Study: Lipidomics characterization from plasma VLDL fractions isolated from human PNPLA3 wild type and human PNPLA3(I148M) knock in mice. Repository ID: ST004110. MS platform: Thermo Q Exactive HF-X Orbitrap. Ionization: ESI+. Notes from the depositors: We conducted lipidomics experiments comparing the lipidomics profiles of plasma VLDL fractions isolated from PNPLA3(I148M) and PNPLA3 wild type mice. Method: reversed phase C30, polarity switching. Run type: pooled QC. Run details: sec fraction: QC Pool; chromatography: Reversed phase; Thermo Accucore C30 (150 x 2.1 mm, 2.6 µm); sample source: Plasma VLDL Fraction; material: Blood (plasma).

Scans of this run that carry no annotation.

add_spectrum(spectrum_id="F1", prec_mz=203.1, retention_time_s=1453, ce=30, Mz=[62.6,62.8,62.9,64.5,65.4,65.4,68.1,68.1,68.1,68.2,68.3,76.1,80.9,81.7,84.7,119.9], RelativeIntensity=[0.722,0.642,0.635,0.650,0.740,0.721,0.720,1.000,0.914,0.701,0.750,0.688,0.785,0.746,0.650,0.706])

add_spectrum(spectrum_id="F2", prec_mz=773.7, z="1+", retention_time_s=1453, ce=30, Mz=[57.6,58.8,65.4,68.1,68.1,68.1,71.0,77.3,84.5,109.2,153.3,174.6,196.5,223.1,244.4,248.5,394.2,451.2], RelativeIntensity=[0.272,0.249,0.354,0.372,0.290,0.306,0.271,0.293,0.272,0.266,0.255,0.283,0.268,1.000,0.262,0.270,0.319,0.259])

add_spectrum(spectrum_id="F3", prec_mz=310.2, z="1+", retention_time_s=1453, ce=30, Mz=[54.3,55.8,58.3,60.3,62.7,65.3,65.4,68.0,74.0,111.1,122.6,138.4,147.0,180.0,301.5], RelativeIntensity=[0.410,0.397,0.429,0.418,0.379,0.438,0.449,0.645,0.443,0.423,0.525,0.403,0.446,0.540,1.000])

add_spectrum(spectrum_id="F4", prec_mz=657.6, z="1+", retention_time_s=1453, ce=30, Mz=[51.1,61.0,63.3,65.9,73.0,74.1,76.0,108.2,115.1,127.2,132.2,164.7,179.4,225.2,236.6,301.5,301.5,340.5], RelativeIntensity=[0.613,0.628,0.656,0.591,0.530,0.567,0.540,0.519,0.610,0.653,0.537,0.640,0.544,0.573,0.675,0.671,1.000,0.589])

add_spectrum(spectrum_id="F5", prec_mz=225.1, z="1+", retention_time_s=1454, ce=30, Mz=[51.8,61.0,63.0,63.0,64.4,65.5,71.0,71.2,74.8,80.2,88.4,88.6,90.7,94.7,120.0,141.9,147.2,223.0], RelativeIntensity=[0.282,0.266,0.292,0.325,0.281,0.309,0.281,0.302,0.299,0.306,0.274,0.309,0.327,0.347,0.362,0.288,0.278,1.000])

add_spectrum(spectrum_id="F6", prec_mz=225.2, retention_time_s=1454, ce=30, Mz=[50.3,60.4,62.8,62.9,65.4,65.4,68.1,68.1,68.1,69.1,71.0,77.3,86.7,91.1,127.1,134.1,211.7,224.8], RelativeIntensity=[0.538,0.696,0.584,0.536,0.577,0.496,0.581,0.700,0.607,0.523,0.588,0.561,0.497,0.530,0.562,0.543,0.526,1.000])

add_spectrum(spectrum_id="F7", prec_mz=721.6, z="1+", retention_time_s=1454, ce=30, Mz=[56.5,65.8,67.5,68.8,71.5,71.6,74.6,77.8,81.6,94.5,174.5,205.6,219.3,265.8,301.5,348.0,487.6,590.2], RelativeIntensity=[0.356,0.313,0.293,0.320,0.303,0.312,0.297,0.331,0.293,0.312,0.323,0.318,0.314,0.326,1.000,0.287,0.321,0.318])

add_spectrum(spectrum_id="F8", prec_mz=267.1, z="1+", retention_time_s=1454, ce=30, Mz=[51.3,56.3,61.8,65.5,68.2,68.2,68.2,71.1,71.1,74.5,88.6,91.4,117.5,185.7,205.6,205.6,225.6,261.9], RelativeIntensity=[0.355,0.329,0.318,0.339,0.356,0.396,0.356,0.331,0.385,0.315,0.320,0.333,0.348,0.442,0.329,0.341,1.000,0.365])

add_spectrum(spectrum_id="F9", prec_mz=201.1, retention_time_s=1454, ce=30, Mz=[56.8,59.6,68.2,68.2,68.3,71.1,73.3,73.9,74.2,81.3,93.0,97.4,102.4,102.5,137.5,148.6,169.9,175.0], RelativeIntensity=[0.840,0.938,0.869,0.875,0.854,0.838,0.771,0.794,1.000,0.921,0.904,0.777,0.928,0.887,0.884,0.857,0.825,0.839])

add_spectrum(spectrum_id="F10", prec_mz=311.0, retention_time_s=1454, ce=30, Mz=[50.7,51.7,55.4,62.6,65.2,65.4,74.0,77.3,108.2,109.0,141.2,143.1,219.5,224.9,224.9,254.9], RelativeIntensity=[0.471,0.449,0.449,0.424,0.442,0.487,0.443,0.411,0.468,0.455,0.416,0.422,0.477,0.457,1.000,0.409])

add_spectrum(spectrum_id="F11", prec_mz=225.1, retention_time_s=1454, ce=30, Mz=[51.1,56.1,59.9,71.8,74.2,83.0,142.8,161.2,198.0,224.9], RelativeIntensity=[0.632,0.578,0.611,0.547,0.617,0.595,0.551,0.690,0.571,1.000])

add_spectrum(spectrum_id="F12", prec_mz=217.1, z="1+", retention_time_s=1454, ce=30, Mz=[53.3,63.6,64.0,65.4,65.5,66.5,68.3,70.8,71.1,71.1,74.0,74.4,75.6,123.4,189.5], RelativeIntensity=[0.887,1.000,0.943,0.863,0.877,0.846,0.862,0.885,0.890,0.981,0.805,0.877,0.914,0.997,0.858])
